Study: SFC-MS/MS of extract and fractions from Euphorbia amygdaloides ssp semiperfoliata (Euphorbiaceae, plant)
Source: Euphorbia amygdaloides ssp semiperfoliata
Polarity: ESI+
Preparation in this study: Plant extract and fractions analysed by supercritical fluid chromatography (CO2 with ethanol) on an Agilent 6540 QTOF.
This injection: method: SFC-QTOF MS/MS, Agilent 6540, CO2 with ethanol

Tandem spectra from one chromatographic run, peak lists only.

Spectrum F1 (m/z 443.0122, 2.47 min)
strong (>30%): 76.9977 91.0138 145.0189 199.0289 213.0434
medium (5-30%): 46.9863 62.9820 93.0156 100.9947 128.9505 131.0006 159.0337 178.9945 185.0124 252.9197 259.8246 267.0493 321.1638 322.8666 323.2569 415.1954
weak (<5%): 204.9772 247.0150 271.1013 276.8936 287.0089 287.0264 362.6925

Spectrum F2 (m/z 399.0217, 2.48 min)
strong (>30%): 62.9821 76.9977 91.0131
medium (5-30%): 46.9870 100.9936 115.0080 123.0803 140.9848 145.0210 187.0331 196.9454 199.0293 246.8302 246.9734 308.1810
weak (<5%): 159.0328 169.0184 213.0423 223.0259 392.4742

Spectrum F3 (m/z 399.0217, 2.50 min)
strong (>30%): 76.9978 91.0136
medium (5-30%): 46.9868 62.9815 128.9526 131.0045 145.0220 155.0032 159.0339 184.1129 186.9396 199.0289
weak (<5%): 135.0010 174.9473 188.9043 199.7899 253.1846 323.1441

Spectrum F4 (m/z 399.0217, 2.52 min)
strong (>30%): 76.9974 91.0132
medium (5-30%): 46.9863 59.0488 62.9816 131.0056 145.0197 157.9936 160.9605 185.0115 199.0271 213.0421 215.8260 218.9254
weak (<5%): 81.0698 155.0025 169.0180 188.9949 243.0046 245.0548 290.9024

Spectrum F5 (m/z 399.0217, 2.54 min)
strong (>30%): 46.9872 76.9978 91.0123 199.0267 266.9804
medium (5-30%): 134.9969 136.9492 145.0177 159.0346 190.9234 196.9857 202.0587 203.0103 267.0534
weak (<5%): 62.9810 80.9463 93.0452 170.8590 196.9991 199.1607 213.0412 290.8772 339.8024

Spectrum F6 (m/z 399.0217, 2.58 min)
strong (>30%): 76.9982 91.0135
medium (5-30%): 46.9868 60.0795 62.9818 100.9932 128.9537 145.0197 155.0021 199.0292 213.0428
weak (<5%): 115.0119 185.0118 190.9254 282.9753 291.1689 292.1902

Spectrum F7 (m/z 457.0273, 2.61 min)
strong (>30%): 76.9972 91.0137 145.0212 213.0446 227.0615
medium (5-30%): 115.0732 128.9528 136.9873 189.0896 199.0245 203.0102 233.0792 236.9095 269.8410 271.0332 281.0666
weak (<5%): 91.1251 144.9929 145.1729 159.0366 176.2206 178.9748 217.0254 236.9627 257.0196 425.2090

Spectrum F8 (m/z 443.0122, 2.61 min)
strong (>30%): 76.9974 91.0134 199.0295 213.0444
medium (5-30%): 46.9870 62.9811 91.0668 131.0049 145.0192 159.0368 169.0172 218.9913 233.0027 276.9639 314.9423 367.2780 415.2032
weak (<5%): 53.0329 142.9347 185.0145 213.1187 267.0520 367.0528

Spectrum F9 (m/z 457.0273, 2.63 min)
strong (>30%): 76.9971 91.0133 213.0438
medium (5-30%): 128.9530 145.0200 159.0353 185.0120 203.0110 212.1498 216.9934 227.0607 281.0660
weak (<5%): 46.9865 131.0043 152.9689 199.0277 210.9909 233.0043 280.9915 285.1437 304.9279 425.2071

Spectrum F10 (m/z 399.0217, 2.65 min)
strong (>30%): 76.9977 91.0130
medium (5-30%): 46.9869 62.9822 69.0692 85.0268 128.9532 131.0084 139.0347 159.0357 160.9886 193.1660 199.0297 213.0462 296.2893
weak (<5%): 113.1404 142.9361 145.0214 159.2029 168.9014 225.0170 240.9453 246.8179

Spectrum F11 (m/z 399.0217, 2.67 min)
strong (>30%): 76.9983 91.0133
medium (5-30%): 62.9815 80.9473 115.0101 131.0039 138.8922 144.9260 145.0168 146.9705 199.0274
weak (<5%): 112.0463 142.9396 199.7946 206.9215

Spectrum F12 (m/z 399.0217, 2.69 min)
strong (>30%): 76.9975 91.0128 199.0289
medium (5-30%): 62.9820 69.0700 105.0688 131.0048 164.9188 181.1200 213.0445 258.9143 296.2924
weak (<5%): 46.9859 77.0331 100.9924 145.0182 148.0345 203.0640 242.1385 257.0175 346.6945

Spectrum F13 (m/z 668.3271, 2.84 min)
strong (>30%): 60.0808
medium (5-30%): 59.0492 59.0596 341.0202 622.9159
weak (<5%): 54.9768 128.9555 254.0149 326.9987 393.9392 394.9607 403.1009 647.6290

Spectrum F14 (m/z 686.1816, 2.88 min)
strong (>30%): 73.0469 266.9977 355.0685
medium (5-30%): 74.0944 91.0135 207.0319 223.0610 281.0502 297.0814 329.0555 341.0174 429.0875
weak (<5%): 128.9533 185.0114 227.0619 248.9838 300.0647 301.0249 319.0042 343.0117 356.0720 400.9814 465.9123 467.0207 467.0495 547.1991

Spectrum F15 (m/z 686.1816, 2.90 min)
strong (>30%): 73.0469 355.0687
medium (5-30%): 84.9613 223.0636 266.9985 281.0507 302.1992 341.0136 371.0964
weak (<5%): 207.0290 250.9663 267.0428 278.9189 287.0095 297.0831 356.0721 371.6549 423.0588 428.0262 429.0775 442.9498 505.0966 508.0186 511.1078 645.6401

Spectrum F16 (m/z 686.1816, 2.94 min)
strong (>30%): 209.9879 266.9980 281.0505 355.0692 371.0979
medium (5-30%): 57.0696 73.0465 91.0124 128.9534 177.1095 213.0437 218.9868 223.0648 253.0359 267.9997 301.0278 304.1603 329.0581 331.0133 339.0336 387.2520 411.1011 422.0940 423.0587 429.0864 467.0142 480.0676 572.9072

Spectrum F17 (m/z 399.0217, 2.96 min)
strong (>30%): 62.9817 76.9975 91.0133
medium (5-30%): 128.9549 131.0041 145.0200 199.0281 219.1037
weak (<5%): 98.8792 182.9958 199.1356 204.9214 217.9051 245.0450 264.9195 331.8007

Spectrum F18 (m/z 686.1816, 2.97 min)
strong (>30%): 355.0681
medium (5-30%): 73.0465 91.0119 207.0276 222.0652 266.9968 281.0490 297.0786 371.0940 423.0482 524.9048
weak (<5%): 64.9427 97.0826 128.9528 164.9892 223.0647 295.7225 301.0244 325.0012 355.8912 369.0439 527.7791 577.2144

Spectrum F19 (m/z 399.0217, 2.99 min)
strong (>30%): 62.9822 76.9978 91.0131
medium (5-30%): 57.0705 71.0869 148.9807 159.0367 174.9768 213.0447 234.9519
weak (<5%): 121.0489 128.9526 296.2916 344.8719

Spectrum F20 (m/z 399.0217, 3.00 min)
strong (>30%): 62.9823 76.9980 91.0140
medium (5-30%): 100.9962 145.0214 185.0122 188.9906 199.0281 213.0434 218.9857
weak (<5%): 59.0624 131.0028 179.9820 275.0507 300.8018

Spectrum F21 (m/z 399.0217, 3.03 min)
strong (>30%): 76.9978 91.0129
medium (5-30%): 46.9869 62.9820 128.9538 131.0056 154.9999 156.8894 168.9018 169.0155 188.9911 199.0268
weak (<5%): 91.9139 100.9923 147.0235 170.9971 206.9197 244.8560 277.0705 304.7924

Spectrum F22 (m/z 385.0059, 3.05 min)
strong (>30%): 62.9817 76.9981
medium (5-30%): 91.0140 116.9894 145.0196 185.0145 190.9343 199.0267
weak (<5%): 60.0805 131.0047 214.2329

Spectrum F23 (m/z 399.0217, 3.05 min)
strong (>30%): 76.9978 91.0135
medium (5-30%): 62.9837 115.0113 199.0283 234.9529 245.8361 288.1485
weak (<5%): 237.8638 267.7848

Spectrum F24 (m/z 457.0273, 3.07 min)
strong (>30%): 76.9973 91.0130 145.0200 159.0374 213.0448
medium (5-30%): 46.9868 203.0108 227.0589 281.0698 308.1887 345.1286
weak (<5%): 354.3830 381.2354

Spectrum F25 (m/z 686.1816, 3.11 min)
strong (>30%): 91.0110 223.0636 281.0509 341.0152 355.0674
medium (5-30%): 46.9868 59.0587 73.0458 81.9728 207.0311 253.0360 267.0005 275.1439 326.9561 332.9517 333.0282 355.9243 372.9676 373.2335 406.9331 423.0588 429.0880 451.0875 467.0106 527.8118 581.9456
weak (<5%): 277.0040 324.9865

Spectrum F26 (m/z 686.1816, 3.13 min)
strong (>30%): 73.0471 223.0639 281.0500 355.0680
medium (5-30%): 207.0337 208.0288 209.0085 212.1168 266.9985 271.0355 297.0800 341.0158 371.0998 389.9557 429.0869 469.0014 478.0183 546.1174
weak (<5%): 124.9533 128.9525 209.2041 223.2495 281.7039 315.0375 355.2878 356.1689 390.9669 467.2983

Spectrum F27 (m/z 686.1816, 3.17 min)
strong (>30%): 223.0629 281.0510 355.0694
medium (5-30%): 73.0475 73.0641 91.0128 92.0185 199.0305 207.0318 248.9869 266.9962 287.0076 297.0788 341.0162 355.6555 369.0499 371.0997 423.0619 429.0880
weak (<5%): 213.0403 216.9910 315.0412 361.8978 365.0359 370.0402 525.0009 610.5133 651.0530

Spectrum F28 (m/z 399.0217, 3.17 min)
strong (>30%): 76.9978 199.0291 213.0435
medium (5-30%): 46.9875 62.9815 91.0127 131.0041 145.0203 185.0120 233.0024 307.2670 334.9732 337.2502
weak (<5%): 77.0667 242.8705 242.9845 255.9664 275.8916 290.9934 367.3047 393.8981

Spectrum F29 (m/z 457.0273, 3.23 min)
strong (>30%): 91.0129 145.0196 213.0438
medium (5-30%): 76.9973 115.0096 159.0362 168.9446 201.0076 216.9333 227.0597 229.0697 281.0678
weak (<5%): 62.9814 77.0368 89.0700 202.9748 213.8648 396.4059 446.4612 446.4857

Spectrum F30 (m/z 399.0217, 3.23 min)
strong (>30%): 76.9972 91.0131
medium (5-30%): 46.9860 121.0507 142.9380 155.0023 199.0287 210.9735 214.8953 219.8681 249.9663 381.2457
weak (<5%): 62.9814 77.0423 90.9721 213.0422 296.8188 339.8866
